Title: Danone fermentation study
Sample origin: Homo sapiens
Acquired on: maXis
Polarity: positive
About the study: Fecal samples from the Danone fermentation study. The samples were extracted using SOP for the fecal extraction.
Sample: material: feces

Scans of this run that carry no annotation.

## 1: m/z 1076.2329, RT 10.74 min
1076.2303; 999 | 1073.7538; 241 | 1073.2620; 178 | 1074.2522; 127 | 87.0435; 111 | 1047.7422; 70 | 81.0292; 54 | 175.1308; 54 |
1048.7202; 51 | 1052.7419; 45 | 1053.2206; 41 | 795.5712; 29 | 1073.1824; 29 | 1046.4897; 28 | 1048.2393; 24 | 912.6305; 23 |
932.0647; 22 | 767.0297; 21

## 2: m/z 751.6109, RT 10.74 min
751.6110; 999 | 748.5128; 223 | 749.5183; 206 | 749.8388; 168 | 706.4771; 129 | 725.4944; 120 | 748.6442; 104 | 748.8461; 102 |
725.8490; 101 | 726.1588; 92 | 749.6265; 92 | 725.1495; 79 | 685.4328; 60 | 702.4946; 57 | 747.4761; 56 | 706.1431; 51 |
247.8327; 50 | 101.0694; 49

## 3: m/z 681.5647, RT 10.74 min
365.1363; 999 | 681.5649; 443 | 337.1039; 437 | 366.1409; 158 | 338.1063; 72 | 678.4183; 65 | 679.4639; 46 | 663.4617; 46

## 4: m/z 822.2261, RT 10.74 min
822.2296; 999 | 820.2404; 599 | 820.5629; 373 | 819.8839; 182 | 87.0439; 168 | 819.5825; 163 | 820.0455; 159 | 803.5670; 140 |
802.8894; 139 | 818.9294; 131 | 803.2213; 101 | 818.5922; 95 | 117.0898; 79 | 417.2548; 79 | 203.1307; 76 | 373.2515; 73 |
786.5573; 73 | 509.8274; 72

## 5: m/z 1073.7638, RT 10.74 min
1073.7484; 999 | 87.0422; 679 | 1071.2720; 335 | 1070.8033; 330 | 1052.7435; 211 | 1046.7235; 201 | 903.1504; 180 | 1072.2506; 175 |
347.2326; 165 | 708.9861; 165 | 763.4899; 165 | 1024.7002; 155 | 117.0930; 149 | 255.1494; 149 | 1071.7385; 149 | 968.6860; 144 |
215.1789; 134 | 294.9229; 134

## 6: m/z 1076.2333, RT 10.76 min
1076.2328; 999 | 1073.2451; 220 | 1073.7484; 201 | 1074.2512; 174 | 87.0423; 119 | 1048.2402; 66 | 1048.7354; 63 | 1053.7283; 59 |
1047.7188; 46 | 1054.2012; 42 | 233.1719; 40 | 1073.8149; 34 | 1052.7106; 30 | 764.4253; 28 | 725.1533; 27 | 853.5875; 25 |
989.7054; 24 | 261.1686; 23

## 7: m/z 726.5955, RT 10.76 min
724.8196; 999 | 726.5923; 633 | 685.4358; 366 | 706.4828; 169 | 723.5043; 154 | 724.1769; 147 | 723.1647; 125 | 686.4400; 121 |
706.8180; 121 | 723.8369; 98 | 706.1490; 94 | 87.0419; 80 | 724.5167; 74 | 707.1561; 61 | 496.3264; 61 | 723.9852; 58 |
447.2944; 55 | 687.4460; 54

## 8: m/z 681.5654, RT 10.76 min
365.1359; 999 | 681.5638; 509 | 337.1029; 480 | 366.1402; 222 | 338.1047; 71 | 678.4171; 71 | 367.1467; 55 | 663.4459; 45 |
679.5448; 43 | 495.2604; 42

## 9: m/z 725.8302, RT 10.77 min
725.8311; 999 | 685.4326; 238 | 723.8338; 190 | 723.4969; 183 | 686.4345; 119 | 706.1505; 118 | 724.1702; 117 | 87.0429; 84 |
723.1702; 72 | 706.4874; 62 | 273.1884; 50 | 267.1791; 48 | 687.4448; 46 | 718.5015; 39 | 200.1191; 38 | 722.4837; 38 |
175.1315; 35 | 722.5176; 35

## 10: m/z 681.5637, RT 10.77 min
365.1348; 999 | 337.1037; 685 | 681.5644; 544 | 366.1385; 337 | 338.1075; 122 | 678.4164; 89

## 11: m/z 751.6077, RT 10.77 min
751.6058; 999 | 749.4980; 205 | 725.8392; 182 | 725.1589; 158 | 725.4905; 131 | 748.5192; 116 | 707.1658; 91 | 749.5858; 90 |
749.8306; 79 | 726.1649; 74 | 748.6573; 64 | 471.3058; 63 | 726.5009; 58 | 365.1276; 48 | 749.0152; 46 | 747.4678; 45 |
748.8329; 41 | 117.0906; 34

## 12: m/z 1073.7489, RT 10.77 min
1073.7360; 999 | 87.0416; 779 | 1054.2162; 381 | 1053.2225; 372 | 1052.7469; 354 | 679.4771; 264 | 969.6764; 260 | 1071.7692; 233 |
117.0890; 206 | 944.6265; 206 | 287.1027; 193 | 1071.2731; 184 | 371.2455; 175 | 939.6141; 175 | 1069.7134; 175 | 175.1311; 161 |
215.0943; 161 | 812.4964; 157

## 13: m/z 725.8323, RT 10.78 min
725.8331; 999 | 685.4365; 165 | 723.4940; 148 | 723.1687; 127 | 724.1781; 124 | 723.8431; 120 | 686.4413; 71 | 87.0430; 64 |
117.0903; 62 | 247.8295; 60 | 706.4856; 42 | 81.0301; 41 | 706.1490; 38 | 215.1453; 35 | 706.8185; 35 | 273.1874; 32 |
186.1227; 30 | 467.3096; 29

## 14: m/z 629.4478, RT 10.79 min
629.4506; 999 | 233.0755; 632 | 153.1312; 63 | 337.1070; 61 | 283.2572; 59 | 267.1773; 58 | 147.1123; 55 | 229.1221; 55 |
610.0706; 55 | 585.4107; 53 | 627.4363; 53 | 302.2034; 51 | 394.9829; 50 | 267.0030; 43 | 627.6740; 43 | 200.9467; 42 |
316.1588; 42 | 216.1594; 40

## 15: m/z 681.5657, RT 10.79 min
365.1362; 999 | 681.5655; 567 | 337.1045; 484 | 366.1401; 246 | 338.1073; 91 | 679.4608; 73 | 678.4110; 56

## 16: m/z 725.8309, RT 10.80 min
725.8315; 999 | 685.4333; 179 | 723.4980; 95 | 724.1778; 82 | 686.4355; 77 | 723.1694; 75 | 723.8399; 72 | 87.0434; 56 |
233.1740; 42 | 706.4894; 34 | 706.1530; 31 | 563.3754; 29 | 117.0918; 29 | 247.8287; 28 | 409.2648; 23 | 258.1641; 23 |
267.1774; 23 | 687.4422; 22

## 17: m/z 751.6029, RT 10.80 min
751.6064; 999 | 725.8342; 184 | 725.4955; 158 | 749.4901; 109 | 748.5134; 74 | 749.0217; 66 | 706.1447; 60 | 726.1734; 52 |
748.1711; 48 | 726.8499; 44 | 749.5844; 38 | 749.8448; 38 | 726.5029; 37 | 750.0097; 36 | 703.5109; 32 | 310.2904; 29 |
726.1340; 29 | 748.0293; 27

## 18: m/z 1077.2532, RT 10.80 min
1077.2487; 999 | 1075.7246; 824 | 1074.2700; 143 | 1073.7476; 129 | 1074.7539; 109 | 1075.2952; 58 | 1053.2272; 54 | 87.0427; 51 |
1073.2429; 49 | 1047.7428; 48 | 853.5899; 46 | 1048.2185; 38 | 203.1253; 34 | 1074.1279; 33

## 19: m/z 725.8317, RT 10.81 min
725.8325; 999 | 723.8456; 122 | 685.4354; 122 | 724.1794; 74 | 723.1621; 60 | 723.5024; 50 | 87.0432; 49 | 686.4366; 37 |
117.0887; 34 | 233.1765; 27 | 81.0306; 24 | 447.2931; 24 | 409.2684; 24 | 438.2924; 24 | 267.1737; 23 | 305.8755; 23 |
175.1333; 22 | 563.3765; 22

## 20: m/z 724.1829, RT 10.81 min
685.4355; 999 | 724.1794; 513 | 87.0425; 445 | 117.0899; 438 | 621.4154; 376 | 496.3320; 348 | 283.2622; 338 | 244.1673; 308 |
306.2076; 300 | 686.4434; 275 | 99.0789; 249 | 186.1249; 249 | 229.1448; 237 | 525.3444; 223 | 447.2947; 218 | 467.3085; 215 |
157.1192; 211 | 325.2253; 211

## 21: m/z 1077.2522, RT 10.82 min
1077.2490; 999 | 1075.7274; 573 | 1074.2727; 165 | 1074.7733; 165 | 1073.2572; 121 | 1075.2764; 117 | 1073.7561; 91 | 87.0424; 68 |
1052.7415; 47 | 1075.4935; 42 | 1053.7393; 42 | 1053.2227; 39 | 1027.7440; 31 | 1047.6954; 25 | 679.4617; 24 | 1068.8965; 24 |
995.6706; 23

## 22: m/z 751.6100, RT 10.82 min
751.6060; 999 | 725.4991; 236 | 748.4913; 91 | 726.1636; 81 | 726.5048; 80 | 749.8395; 70 | 725.8387; 57 | 725.1599; 51 |
365.1392; 41 | 749.0289; 37 | 749.6057; 34 | 726.8254; 30 | 447.3010; 29 | 749.4636; 28 | 749.5574; 28 | 725.3588; 28 |
233.1725; 27 | 374.9451; 21

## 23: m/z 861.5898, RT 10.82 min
861.5994; 999 | 859.6104; 208 | 859.9472; 204 | 859.2801; 169 | 802.8877; 80 | 157.1231; 63 | 409.2663; 63 | 858.6362; 56 |
583.4131; 53 | 371.2393; 52 | 858.9160; 47 | 467.3050; 43 | 679.4576; 42 | 389.2565; 41 | 737.5122; 39 | 853.9438; 39 |
670.4665; 38 | 215.1424; 36

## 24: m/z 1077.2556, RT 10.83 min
1077.2522; 999 | 1075.7336; 508 | 1074.7866; 135 | 1074.2727; 113 | 1075.2799; 99 | 1073.2354; 54 | 1073.7607; 43 | 87.0430; 37 |
853.5684; 30 | 1053.7319; 27 | 1075.1179; 26 | 1075.5630; 25 | 200.1134; 24 | 1053.2289; 22 | 869.6119; 22 | 1072.7697; 21 |
679.4470; 21 | 1027.7170; 21

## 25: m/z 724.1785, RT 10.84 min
724.1786; 999 | 685.4370; 851 | 679.4601; 557 | 467.3081; 434 | 117.0900; 293 | 389.2500; 287 | 175.1306; 277 | 447.2903; 261 |
87.0439; 260 | 505.3340; 238 | 273.1875; 235 | 563.3749; 230 | 215.1441; 219 | 686.4362; 210 | 197.1122; 199 | 467.8125; 199 |
267.1759; 190 | 438.2873; 178

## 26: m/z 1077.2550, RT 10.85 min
1077.2555; 999 | 1075.7325; 266 | 1074.7803; 131 | 1074.2595; 66 | 1075.2563; 45 | 1075.3083; 38 | 1073.7362; 36 | 679.4630; 35 |
1074.1759; 30 | 1053.2036; 24 | 911.6245; 24 | 87.0417; 22 | 447.2921; 22 | 737.5026; 21 | 331.2073; 19 | 950.3565; 19 |
1073.2684; 19 | 1047.7118; 19

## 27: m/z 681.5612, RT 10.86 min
681.5635; 999 | 365.1356; 855 | 337.1040; 337 | 366.1390; 168 | 338.1039; 114 | 678.4149; 72 | 679.4355; 38 | 243.1009; 36

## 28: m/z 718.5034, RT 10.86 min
117.0897; 999 | 283.2634; 761 | 505.3336; 505 | 447.2920; 491 | 467.3097; 486 | 438.2829; 464 | 715.4887; 429 | 87.0422; 405 |
305.8701; 383 | 679.4569; 383 | 99.0797; 373 | 496.3288; 362 | 247.8307; 338 | 206.1401; 300 | 583.3932; 300 | 351.2217; 283 |
306.2052; 262 | 267.1773; 259

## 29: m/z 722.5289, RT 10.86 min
685.4365; 999 | 389.2486; 758 | 679.4563; 746 | 99.0788; 660 | 117.0894; 653 | 267.1774; 639 | 467.3151; 582 | 438.2845; 521 |
525.3506; 482 | 409.2645; 457 | 313.1977; 450 | 621.4166; 426 | 563.3753; 423 | 247.8312; 389 | 383.2608; 387 | 157.1211; 380 |
447.2903; 364 | 81.0280; 357

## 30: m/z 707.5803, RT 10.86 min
365.1345; 999 | 707.5790; 875 | 366.1412; 320 | 705.8035; 116 | 705.4636; 83 | 337.1061; 78 | 215.1535; 76 | 704.9753; 68 |
621.4049; 65 | 704.8294; 64 | 705.5790; 59 | 99.0802; 58 | 409.2711; 57 | 704.4818; 57 | 267.1772; 56 | 367.1419; 55 |
705.7465; 54 | 365.0901; 50

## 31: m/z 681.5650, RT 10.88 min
365.1358; 999 | 681.5646; 985 | 337.1035; 498 | 366.1378; 231 | 338.1066; 100 | 678.4170; 67 | 663.4540; 58 | 495.2676; 49

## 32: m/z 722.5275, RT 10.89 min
325.2203; 999 | 505.3325; 977 | 117.0898; 944 | 186.1238; 806 | 267.1765; 774 | 438.7935; 759 | 496.3270; 724 | 283.2653; 701 |
447.2930; 699 | 467.3093; 672 | 685.4297; 667 | 525.8488; 664 | 247.8299; 662 | 525.3516; 655 | 679.4667; 632 | 233.1750; 627 |
87.0425; 602 | 380.2449; 585

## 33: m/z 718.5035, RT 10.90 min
247.8287; 999 | 117.0900; 664 | 99.0786; 596 | 305.8729; 590 | 186.1233; 578 | 267.1762; 576 | 467.3109; 556 | 233.1733; 535 |
447.2937; 535 | 438.2895; 495 | 215.1434; 454 | 244.1681; 405 | 505.3322; 405 | 157.1214; 396 | 563.3795; 394 | 325.2198; 389 |
273.1904; 376 | 87.0419; 373

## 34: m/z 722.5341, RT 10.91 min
438.2882; 999 | 117.0893; 937 | 99.0786; 904 | 175.1324; 827 | 447.2966; 818 | 505.3315; 775 | 679.4589; 754 | 685.4384; 732 |
621.4213; 723 | 389.2538; 719 | 525.3461; 687 | 496.3310; 650 | 267.1755; 631 | 563.3790; 626 | 305.8701; 603 | 306.2068; 599 |
467.3126; 588 | 233.1763; 549

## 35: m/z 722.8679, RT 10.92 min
685.4363; 999 | 679.4601; 959 | 447.2927; 955 | 325.2207; 924 | 467.3089; 831 | 273.1876; 792 | 186.1235; 748 | 247.8276; 733 |
621.4180; 733 | 438.2879; 725 | 563.3782; 723 | 99.0782; 700 | 81.0294; 668 | 505.3355; 639 | 87.0431; 603 | 305.8712; 589 |
117.0893; 587 | 363.9115; 574

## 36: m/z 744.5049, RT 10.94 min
744.5012; 999 | 725.8356; 677 | 725.4972; 576 | 742.5168; 256 | 742.8441; 236 | 726.1791; 222 | 726.5067; 167 | 87.0446; 146 |
725.5464; 144 | 741.4935; 101 | 730.8336; 87 | 741.5797; 87 | 742.4485; 87 | 309.2780; 84 | 229.1465; 74 | 117.0879; 70 |
742.5700; 65 | 741.1942; 57

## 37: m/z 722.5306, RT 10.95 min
117.0903; 999 | 496.3315; 765 | 447.2930; 752 | 305.8724; 743 | 409.2662; 730 | 438.2878; 725 | 525.3544; 725 | 247.8308; 670 |
679.4574; 664 | 685.4403; 648 | 325.2203; 645 | 505.3372; 631 | 467.3073; 539 | 389.2545; 500 | 554.3741; 492 | 621.4153; 467 |
467.8128; 438 | 286.8591; 424

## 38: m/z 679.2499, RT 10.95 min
365.1360; 999 | 337.1046; 490 | 366.1393; 157 | 677.4141; 114 | 338.1064; 82 | 663.4622; 48

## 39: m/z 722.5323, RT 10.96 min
409.2665; 999 | 117.0899; 912 | 305.8714; 910 | 99.0787; 899 | 447.2922; 890 | 679.4642; 887 | 505.3382; 813 | 467.3114; 802 |
467.8154; 722 | 325.2220; 715 | 621.4210; 713 | 525.3528; 662 | 363.9162; 596 | 496.3293; 596 | 680.4693; 574 | 186.1259; 563 |
313.1984; 561 | 175.1320; 550

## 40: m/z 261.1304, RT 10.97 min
261.1299; 999 | 123.7932; 33

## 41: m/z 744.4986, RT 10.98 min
744.5012; 999 | 725.8353; 551 | 725.5012; 490 | 726.1688; 303 | 726.5040; 260 | 742.5035; 158 | 703.5274; 131 | 742.8486; 102 |
726.8302; 101 | 87.0426; 93 | 99.0788; 77 | 81.0294; 72 | 742.5694; 44 | 735.4955; 42 | 741.5318; 42 | 353.9028; 39 |
727.1704; 35 | 510.3274; 33

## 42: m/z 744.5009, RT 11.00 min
744.4982; 999 | 725.8337; 459 | 725.5010; 304 | 726.1628; 251 | 742.8486; 250 | 742.5166; 159 | 87.0414; 98 | 703.5327; 87 |
726.5079; 76 | 226.9493; 57 | 741.8514; 54 | 741.6235; 52 | 741.1969; 52 | 741.9758; 47 | 742.6822; 47 | 300.9002; 40 |
466.3028; 38 | 611.4019; 38

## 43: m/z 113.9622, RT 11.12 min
113.9621; 999 | 90.9465; 649 | 100.9414; 172 | 108.9574; 161 | 89.9492; 32 | 99.0035; 30

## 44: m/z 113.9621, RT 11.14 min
113.9618; 999 | 90.9464; 702 | 108.9561; 140 | 100.9419; 123

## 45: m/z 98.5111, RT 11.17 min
87.0025; 999 | 96.0075; 821 | 97.0092; 187 | 88.0037; 151 | 80.9707; 141 | 77.9960; 114 | 95.0090; 111 | 74.9350; 42

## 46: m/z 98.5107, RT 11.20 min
87.0026; 999 | 96.0079; 767 | 97.0076; 96 | 90.9464; 79 | 77.9963; 77 | 95.0095; 51

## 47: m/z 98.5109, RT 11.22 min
96.0087; 999 | 87.0023; 777 | 90.9461; 143 | 97.0089; 143 | 88.0052; 109 | 86.9568; 65 | 86.0054; 55 | 82.9937; 45

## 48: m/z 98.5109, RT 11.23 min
87.0029; 999 | 96.0079; 682 | 97.0086; 116 | 80.9699; 110 | 89.9329; 59 | 84.0489; 55 | 86.9513; 47 | 91.9420; 47

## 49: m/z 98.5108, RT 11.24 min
96.0080; 999 | 87.0026; 907 | 97.0091; 61 | 90.9479; 60 | 77.9963; 47

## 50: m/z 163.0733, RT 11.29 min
163.0746; 999 | 105.0325; 538 | 117.9784; 172 | 124.0878; 81 | 116.9666; 78 | 97.9648; 50 | 123.9741; 50 | 80.9410; 42

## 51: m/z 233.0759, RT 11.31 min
233.0759; 999 | 105.0341; 474 | 188.9257; 230 | 211.9377; 172 | 211.9136; 165 | 193.9161; 151 | 157.0469; 130 | 175.9222; 120 |
186.9279; 120 | 77.0377; 117 | 209.9269; 110 | 217.1072; 110 | 172.9476; 103 | 191.9446; 103 | 209.0674; 103 | 218.0706; 96 |
206.9386; 89 | 154.9213; 86

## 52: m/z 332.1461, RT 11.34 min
149.0586; 999 | 268.8917; 172 | 105.0316; 114 | 150.0630; 83 | 250.8815; 48

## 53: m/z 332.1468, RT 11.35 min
149.0584; 999 | 150.0620; 156 | 268.8915; 113 | 105.0308; 71

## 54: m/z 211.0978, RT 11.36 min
149.0580; 999 | 105.0332; 819 | 150.0657; 152 | 193.9318; 97 | 77.0343; 66 | 149.0357; 66 | 209.0705; 61 | 179.8982; 58 |
196.7791; 52 | 106.0154; 45 | 175.9192; 44 | 192.9290; 44

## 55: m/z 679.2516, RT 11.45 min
365.1364; 999 | 337.1049; 265 | 338.0993; 188 | 105.0308; 139 | 636.6514; 99 | 126.0549; 86 | 331.1326; 86 | 366.1476; 86 |
207.1356; 83 | 243.0932; 83 | 260.9011; 80 | 300.8314; 80 | 495.7387; 71 | 496.0428; 68 | 492.7741; 65 | 596.7505; 65 |
451.0522; 62 | 560.6229; 62

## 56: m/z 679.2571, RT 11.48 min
365.1319; 999 | 337.1080; 709 | 366.1382; 323 | 338.1082; 122 | 368.9284; 105 | 534.7453; 96 | 451.0462; 89 | 98.9680; 82 |
89.0227; 79 | 660.7179; 79 | 176.9964; 76 | 406.8415; 76 | 639.8006; 76 | 152.1544; 73 | 336.8528; 73 | 368.1397; 73 |
458.7392; 73 | 368.3452; 69

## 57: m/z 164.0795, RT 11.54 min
105.0312; 999 | 164.0817; 188 | 77.0363; 90 | 118.9712; 72 | 137.0803; 66 | 142.9778; 64 | 141.9771; 55

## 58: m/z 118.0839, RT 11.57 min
118.0845; 999 | 94.9395; 86 | 94.0035; 61 | 76.9289; 57 | 74.9745; 43

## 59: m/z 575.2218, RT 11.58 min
365.1349; 999 | 337.1081; 836 | 261.1083; 213 | 366.1358; 205 | 105.0240; 117 | 262.1147; 117 | 253.0241; 112 | 381.7570; 93 |
284.8663; 86 | 338.1066; 80 | 557.2559; 78 | 484.7821; 75 | 234.9092; 73 | 337.0517; 73 | 434.4691; 67 | 419.7703; 62 |
276.8907; 60 | 559.7787; 60

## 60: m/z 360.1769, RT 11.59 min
163.0751; 999 | 105.0319; 279 | 164.0761; 115 | 267.8904; 43 | 332.8848; 40

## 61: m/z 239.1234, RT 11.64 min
163.0746; 999 | 211.9422; 166 | 105.0327; 145 | 239.1255; 95 | 193.9314; 92 | 178.9526; 88 | 164.0733; 87 | 215.9296; 72 |
137.0578; 61 | 223.9610; 51 | 117.0903; 48 | 136.9052; 47 | 149.0589; 47 | 94.9429; 45 | 233.9230; 45 | 132.0995; 42 |
196.9624; 40

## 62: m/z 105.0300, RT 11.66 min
105.0327; 999 | 77.0368; 160 | 96.0505; 59 | 95.0485; 50 | 91.9550; 48

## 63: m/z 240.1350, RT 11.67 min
163.0746; 999 | 105.0316; 341 | 160.9455; 73 | 216.0819; 69 | 145.0201; 63 | 154.9143; 63 | 192.8895; 63 | 178.9320; 57 |
182.9174; 55 | 89.0594; 51 | 152.9034; 49 | 191.9082; 49 | 211.9368; 45 | 179.0029; 43 | 197.9833; 43 | 223.1172; 41 |
233.9248; 41

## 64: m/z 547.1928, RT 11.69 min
337.1064; 999 | 338.1062; 243 | 527.4978; 152 | 149.0557; 93 | 337.0667; 80 | 531.6946; 76 | 527.4180; 74 | 311.7934; 67 |
233.0593; 61 | 527.4454; 61 | 233.0874; 50 | 401.7315; 50 | 279.9316; 48 | 301.9186; 48 | 304.8652; 48 | 470.9811; 48 |
115.9579; 46 | 235.0840; 43

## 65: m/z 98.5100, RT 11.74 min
96.0058; 999 | 86.9992; 681 | 97.0080; 319 | 90.9119; 261

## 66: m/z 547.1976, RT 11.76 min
337.1037; 999 | 338.1124; 200 | 233.0788; 128 | 337.0659; 104 | 234.1013; 70 | 338.1474; 61 | 115.9592; 59 | 469.0412; 57 |
337.0295; 50 | 98.9839; 47 | 527.0085; 43

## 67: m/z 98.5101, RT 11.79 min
96.0093; 999 | 87.0013; 442 | 95.0095; 256 | 88.0054; 141

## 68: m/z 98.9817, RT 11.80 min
98.9818; 999 | 87.0039; 224 | 96.0064; 73 | 80.0438; 45 | 88.0028; 39 | 77.9972; 35

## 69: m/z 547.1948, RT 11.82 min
337.1045; 999 | 338.1104; 185 | 233.0770; 161 | 339.1137; 85 | 337.0626; 68 | 526.9976; 61 | 399.0742; 50 | 216.8984; 47 |
242.9508; 47 | 444.8310; 47 | 403.8235; 44 | 507.8066; 43 | 513.4568; 41

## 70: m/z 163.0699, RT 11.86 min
105.0320; 999 | 91.0528; 160 | 116.9466; 160 | 159.9663; 98

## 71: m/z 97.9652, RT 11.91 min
96.0098; 999 | 87.0018; 511 | 86.0027; 260 | 82.9328; 189 | 90.9462; 126

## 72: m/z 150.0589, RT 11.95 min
105.0330; 999 | 150.0620; 961 | 106.0357; 313 | 95.0462; 89 | 122.0189; 84 | 77.0296; 75 | 80.9885; 70 | 132.0028; 67 |
81.0687; 60 | 107.0680; 41

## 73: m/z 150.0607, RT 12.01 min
105.0316; 999 | 106.0359; 91 | 77.0365; 68 | 122.0224; 55 | 139.9863; 46 | 106.0134; 41

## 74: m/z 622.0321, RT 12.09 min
622.0250; 999 | 247.9271; 180 | 539.9996; 119 | 564.8901; 119 | 541.0078; 113 | 577.5405; 110 | 205.9795; 103 | 479.7115; 100 |
105.0339; 90 | 339.2202; 90 | 129.9572; 87 | 464.4134; 87 | 238.9932; 84 | 366.9127; 84 | 462.7278; 81 | 538.7464; 81 |
541.2483; 81 | 163.0746; 77
